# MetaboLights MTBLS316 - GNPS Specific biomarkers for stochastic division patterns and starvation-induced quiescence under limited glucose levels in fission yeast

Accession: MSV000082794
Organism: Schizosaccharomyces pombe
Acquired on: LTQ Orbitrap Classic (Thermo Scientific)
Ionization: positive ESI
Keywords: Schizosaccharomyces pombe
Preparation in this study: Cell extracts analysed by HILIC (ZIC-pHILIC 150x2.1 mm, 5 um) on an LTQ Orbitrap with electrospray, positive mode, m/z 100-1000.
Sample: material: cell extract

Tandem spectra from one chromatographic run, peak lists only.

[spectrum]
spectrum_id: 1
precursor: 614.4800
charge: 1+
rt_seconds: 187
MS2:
227.1997,1.00;
415.2521,0.60;
315.2889,0.10;
553.4308,0.10;
509.4004,0.09;
309.1902,0.07;
371.2256,0.07;
353.2146,0.06;
221.1371,0.05;
359.2789,0.05;
271.2622,0.04;
265.1642,0.04;
327.1998,0.04;
271.2241,0.03;
465.3710,0.03;
177.1126,0.03;
397.2414,0.03;
196.7643,0.02;
421.3503,0.02;
183.2097,0.02;
491.3777,0.02;
403.3101,0.02;
377.3251,0.01;
344.4072,0.01;
226.1692,0.01

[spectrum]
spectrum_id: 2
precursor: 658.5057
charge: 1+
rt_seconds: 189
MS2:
227.1996,1.00;
459.2778,0.70;
315.2886,0.16;
597.4575,0.15;
415.2512,0.12;
553.4317,0.10;
353.2155,0.10;
309.1888,0.09;
265.1624,0.08;
359.2777,0.08;
371.2267,0.08;
271.2629,0.07;
397.2417,0.06;
221.1376,0.04;
271.2251,0.04;
441.2681,0.04;
509.4005,0.03;
465.3705,0.03;
267.1790,0.02;
223.1528,0.02;
327.1976,0.02;
196.7699,0.02;
177.1114,0.02;
183.2104,0.02;
377.3239,0.02;
421.3483,0.02;
535.4268,0.02;
283.1727,0.01;
403.3023,0.01;
297.2743,0.01;
491.3897,0.01;
301.2138,0.01;
615.7651,0.01;
209.9851,0.01;
181.8150,0.01;
536.2147,0.01

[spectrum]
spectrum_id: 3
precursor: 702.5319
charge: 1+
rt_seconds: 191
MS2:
227.1995,1.00;
503.3040,0.81;
641.4836,0.23;
309.1893,0.20;
315.2879,0.18;
597.4596,0.17;
353.2162,0.15;
459.2787,0.15;
265.1631,0.11;
397.2420,0.10;
271.2623,0.09;
359.2771,0.09;
415.2512,0.07;
441.2668,0.07;
271.2234,0.06;
465.3730,0.05;
553.4305,0.04;
221.1375,0.04;
183.2103,0.04;
196.7632,0.04;
509.3975,0.04;
485.2890,0.04;
371.2316,0.03;
267.1775,0.03;
579.4458,0.03;
256.8320,0.03;
250.7600,0.03;
428.6518,0.03;
197.1857,0.02;
473.6935,0.02;
262.0241,0.02;
421.3485,0.02;
311.2005,0.02;
560.0507,0.02;
541.8765,0.02;
499.6560,0.02

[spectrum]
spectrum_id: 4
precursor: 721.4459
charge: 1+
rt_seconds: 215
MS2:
539.2435,1.00;
301.1036,0.35;
345.1293,0.32;
389.1552,0.24;
257.0773,0.19;
433.1808,0.16;
495.2187,0.12;
451.1925,0.10;
521.2302,0.07;
477.2065,0.07;
196.7695,0.06;
319.1140,0.06;
407.1706,0.06;
363.1359,0.06;
633.3918,0.04;
275.0880,0.03;
301.2955,0.03;
416.8665,0.03;
576.6768,0.03;
513.1051,0.03;
460.7803,0.02;
551.6543,0.02

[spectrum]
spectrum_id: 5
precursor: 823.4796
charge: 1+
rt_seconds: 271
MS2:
412.2445,1.00;
394.2339,0.31;
515.3435,0.13;
426.2595,0.05;
764.4052,0.01;
335.1585,0.01

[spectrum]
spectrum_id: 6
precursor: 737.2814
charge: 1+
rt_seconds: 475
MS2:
499.1841,1.00;
261.0878,0.16;
657.5963,0.07;
227.1090,0.06;
561.8848,0.06;
267.8322,0.06;
202.9349,0.05

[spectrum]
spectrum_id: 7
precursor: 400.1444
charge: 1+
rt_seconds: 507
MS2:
268.1029,1.00;
109.9928,0.11;
196.7629,0.10;
136.0604,0.08;
360.2587,0.05;
241.2514,0.05;
161.0967,0.05;
234.9777,0.05;
130.0840,0.05;
170.8108,0.05;
241.0882,0.04;
156.8765,0.04;
200.8740,0.04

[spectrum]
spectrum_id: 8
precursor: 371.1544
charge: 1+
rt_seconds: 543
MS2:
239.1126,1.00;
109.9923,0.15;
196.7673,0.14;
281.1228,0.08;
217.9097,0.06;
228.9969,0.05;
193.0956,0.05;
215.1233,0.05;
106.9536,0.05;
127.9707,0.05

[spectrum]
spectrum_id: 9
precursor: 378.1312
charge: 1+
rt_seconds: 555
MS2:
231.0789,1.00;
196.7681,0.18;
109.9928,0.16;
303.0981,0.08;
308.3258,0.07;
310.9304,0.07;
187.8702,0.06;
341.0530,0.06;
265.2027,0.06;
305.7951,0.06;
218.2650,0.06;
303.7184,0.06;
232.1455,0.06;
119.8939,0.06;
198.9422,0.06;
165.1726,0.06;
114.8698,0.06;
274.8417,0.05

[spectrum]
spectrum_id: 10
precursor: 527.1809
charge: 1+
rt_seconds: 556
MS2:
268.0771,1.00;
397.1187,0.54;
379.1094,0.19;
380.1274,0.15;
196.7728,0.14;
344.2048,0.07;
189.0770,0.06

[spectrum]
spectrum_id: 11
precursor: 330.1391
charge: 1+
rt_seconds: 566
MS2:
285.0820,1.00;
153.0398,0.34;
109.9930,0.12;
196.7698,0.12;
198.0977,0.06;
123.8605,0.05;
95.9236,0.05;
126.0434,0.05;
300.8475,0.04;
133.1040,0.04

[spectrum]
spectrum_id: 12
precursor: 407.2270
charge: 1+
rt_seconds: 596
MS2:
213.1222,1.00;
310.1742,0.83;
109.9935,0.14;
196.7661,0.14;
195.1104,0.07;
328.8541,0.07;
126.0533,0.06;
109.9111,0.06;
155.8575,0.06;
123.0541,0.06;
101.1358,0.06;
178.0756,0.06;
212.7528,0.06;
137.1486,0.05;
162.8829,0.05;
173.0482,0.05

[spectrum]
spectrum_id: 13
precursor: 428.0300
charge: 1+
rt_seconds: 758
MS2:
348.0687,1.00;
136.0612,0.44;
109.9951,0.18;
196.7674,0.17;
419.0169,0.07;
232.0770,0.07;
186.9699,0.06;
378.2430,0.06;
298.8141,0.06;
166.0244,0.06;
320.9522,0.06

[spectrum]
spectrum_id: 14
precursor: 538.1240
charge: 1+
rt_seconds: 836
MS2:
334.0514,1.00;
409.0824,0.42;
306.0568,0.34;
231.0423,0.24;
196.7703,0.08;
228.0830,0.05;
370.2300,0.05;
462.8618,0.04;
197.7840,0.04;
200.2133,0.04;
468.5737,0.04;
325.0443,0.04;
136.1588,0.04

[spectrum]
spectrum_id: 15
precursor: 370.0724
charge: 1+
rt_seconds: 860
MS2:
241.0301,1.00;
196.7678,0.14;
109.9960,0.12;
335.8451,0.05;
282.9362,0.04;
340.7574,0.04;
94.0380,0.04;
149.9060,0.04

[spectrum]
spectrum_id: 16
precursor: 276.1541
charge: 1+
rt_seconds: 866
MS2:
213.1223,1.00;
196.7668,0.17;
109.9960,0.13;
237.8761,0.06;
96.0223,0.05;
100.0486,0.05;
160.9934,0.05;
162.1402,0.05;
68.8949,0.05;
134.8984,0.05;
104.0781,0.05;
230.2592,0.05;
103.0468,0.04
